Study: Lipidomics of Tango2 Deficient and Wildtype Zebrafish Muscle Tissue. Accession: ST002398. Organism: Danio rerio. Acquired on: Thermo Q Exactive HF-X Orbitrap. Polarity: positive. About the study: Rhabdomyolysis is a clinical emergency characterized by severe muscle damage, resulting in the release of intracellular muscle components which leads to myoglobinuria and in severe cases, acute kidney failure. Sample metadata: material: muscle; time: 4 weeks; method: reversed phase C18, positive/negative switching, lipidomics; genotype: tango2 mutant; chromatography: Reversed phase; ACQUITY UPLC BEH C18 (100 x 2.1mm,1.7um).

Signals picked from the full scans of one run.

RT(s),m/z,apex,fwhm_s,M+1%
118,537.226,2.0e6,21,33
118,348.290,8.9e5,50,-
119,521.252,2.7e6,20,-
119,446.327,5.5e5,12,-
119,623.253,5.2e5,23,-
119,459.267,4.7e5,27,-
122,752.516,7.6e5,24,-
122,516.293,7.4e5,13,-
122,339.171,5.3e5,14,-
122,796.543,5.0e5,17,55
124,422.327,1.1e6,14,-
124,321.279,9.8e5,32,-
124,256.300,7.3e5,22,-
124,708.490,7.3e5,24,49
124,540.305,6.1e5,20,-
125,664.463,9.3e5,24,43
125,748.544,4.8e5,11,-
127,916.530,5.2e5,14,-
128,581.243,1.1e6,29,34
128,620.438,8.2e5,22,-
128,704.517,8.0e5,23,46
128,669.296,5.5e5,17,-
128,505.314,4.8e5,20,-
129,660.491,1.6e6,22,35
129,303.268,4.9e5,36,-
131,267.172,8.7e6,16,14
131,399.251,5.0e6,17,18
131,616.464,2.5e6,22,37
131,211.109,8.4e5,16,-
131,576.411,6.3e5,22,-
131,523.288,6.1e5,26,-
131,299.162,5.4e5,17,-
132,572.437,4.3e6,21,33
132,468.309,7.3e5,19,-
132,369.170,5.6e5,20,-
132,532.386,5.4e5,20,-
132,506.254,5.1e5,19,-
132,421.233,5.0e5,16,-
132,371.163,4.7e5,45,-
134,218.878,5.9e5,63,-
134,472.343,5.1e5,14,-
135,528.411,5.5e6,21,30
135,352.321,1.3e6,29,29
135,511.384,8.4e5,20,-
137,300.290,6.3e6,17,16
137,545.344,1.4e6,20,-
137,451.165,7.2e5,21,-
137,394.330,6.3e5,11,-
137,549.340,6.2e5,20,-
138,484.385,6.1e6,19,26
138,268.264,5.6e6,22,18
138,489.228,5.2e6,21,36
138,392.314,2.6e6,26,24
138,335.294,1.6e6,32,26
138,371.326,1.5e6,20,27
138,467.358,1.4e6,19,28
138,376.340,1.3e6,29,29
138,590.322,1.0e6,17,37
138,370.332,9.2e5,23,-
138,468.390,7.5e5,16,-
139,440.358,4.4e6,20,24
139,423.332,2.0e6,20,-
139,258.279,1.9e6,20,-
139,445.314,8.9e5,19,28
139,417.261,4.9e5,17,-
139,429.319,4.7e5,11,-
141,494.324,1.9e6,21,31
141,461.288,6.4e5,19,-
142,621.275,1.8e6,29,39
142,240.269,1.4e6,24,17
144,353.196,3.7e6,23,19
144,401.288,1.3e6,19,-
144,507.293,1.3e6,22,34
144,716.334,8.4e5,27,43
144,810.558,6.1e5,26,47
144,737.264,4.7e5,29,-
145,396.332,2.9e6,17,21
145,379.306,2.3e6,19,25
145,526.293,1.3e6,17,29
145,385.274,8.9e5,19,-
145,283.146,4.7e5,17,-
147,544.340,4.6e6,20,-
147,335.279,2.4e6,17,19
147,352.306,9.7e5,20,-
147,722.505,7.6e5,26,53
147,291.253,7.3e5,16,-
147,766.532,6.7e5,26,50
147,448.342,6.5e5,16,-
147,908.552,5.3e5,17,52
148,425.215,5.4e6,19,22
148,441.189,1.5e6,19,21
148,403.233,1.4e6,20,20
148,357.261,1.1e6,19,-
148,368.316,6.7e5,26,-
149,409.241,1.1e6,19,-
149,313.235,6.2e5,17,-
149,419.314,5.8e5,91,-
149,526.222,5.5e5,19,44
149,531.178,4.7e5,19,-
151,424.342,1.9e6,14,27
151,678.479,8.9e5,24,43
152,325.321,5.1e5,22,-
154,634.453,7.3e5,26,-
157,590.427,7.0e5,25,-
157,502.291,5.1e5,24,-
157,1505.407,4.9e5,102,-
158,390.298,1.7e6,24,28
158,639.285,6.2e5,14,40
158,546.401,5.8e5,22,41
160,374.325,6.6e5,37,-
160,379.321,4.6e5,43,-
163,350.305,8.9e5,27,27
165,281.295,7.4e6,23,20
167,546.356,1.1e6,20,37
167,508.340,8.5e5,24,40
167,501.285,7.7e5,22,-
167,518.309,6.3e5,19,-
168,523.267,7.6e6,22,31
168,539.241,4.2e6,23,31
168,482.324,1.1e6,26,-
168,335.185,8.0e5,24,-
170,483.275,5.2e5,30,-
171,570.356,6.2e6,22,35
173,653.301,3.9e6,11,32
173,754.338,2.9e6,11,45
173,675.283,5.8e5,24,-
173,820.600,5.1e5,10,-
173,259.105,4.9e5,110,-
174,572.395,1.1e6,21,-
174,526.248,1.0e6,21,-
174,732.547,9.4e5,17,46
174,620.345,9.3e5,20,34
174,776.574,6.5e5,10,-
174,470.252,6.2e5,23,-
175,454.278,7.8e5,21,-
175,560.349,7.0e5,21,-
177,1945.526,8.7e5,62,-
177,1579.426,5.9e5,71,-
177,1943.526,5.3e5,87,-
178,688.521,1.2e6,25,35
180,515.384,1.3e6,20,39
181,528.309,4.8e5,18,-
182,400.342,1.3e6,18,-
184,251.047,4.1e6,23,16
184,307.109,1.0e6,21,-
185,475.298,5.9e6,13,30
185,529.328,3.0e6,22,-
185,644.495,1.6e6,27,35
185,987.603,9.3e5,17,-
185,616.385,8.4e5,18,-
185,490.298,4.8e5,15,-
187,544.364,9.1e6,22,38
187,584.395,6.7e6,22,48
187,543.343,6.1e6,24,26
187,530.349,5.3e6,24,33
187,363.172,3.2e6,13,19
187,419.235,2.8e6,11,23
187,600.469,1.9e6,25,-
187,586.410,1.9e6,22,52
187,351.180,1.7e6,24,-
187,516.332,1.5e6,24,-
187,1060.295,1.0e6,120,-
187,567.343,8.7e5,22,-
187,621.274,6.3e5,25,-
187,293.086,5.7e5,102,-
188,337.201,5.1e6,21,20
188,1111.595,1.4e6,6,-
188,319.190,1.3e6,22,28
188,354.337,9.7e5,23,-
188,642.400,7.8e5,21,-
189,491.298,5.9e6,22,-
189,986.599,1.6e6,11,-
189,467.280,1.5e6,24,-
189,415.037,7.9e5,16,-
189,558.379,7.7e5,21,-
189,1039.271,7.2e5,4,-
189,227.139,6.0e5,19,-
189,1112.291,5.2e5,10,-
191,1138.616,4.6e6,8,80
191,1143.572,3.9e6,7,61
191,1127.597,2.3e6,10,82
191,556.442,2.1e6,24,-
191,432.126,1.3e6,91,-
191,1294.625,1.1e6,6,-
191,666.601,8.4e5,15,-
192,402.358,2.7e6,21,28
192,961.967,7.8e5,7,-
192,395.353,5.4e5,19,-
192,1431.388,4.9e5,88,-
193,210.185,7.5e5,29,-
193,1727.458,7.2e5,17,-
195,973.627,3.0e6,18,-
195,512.416,2.5e6,21,26
195,426.358,2.1e6,14,40
195,283.263,1.2e6,25,-
195,409.292,7.9e5,22,-
196,392.313,4.9e6,26,-
196,523.266,2.4e6,21,-
196,1012.637,2.3e6,19,-
196,228.196,1.5e6,40,-
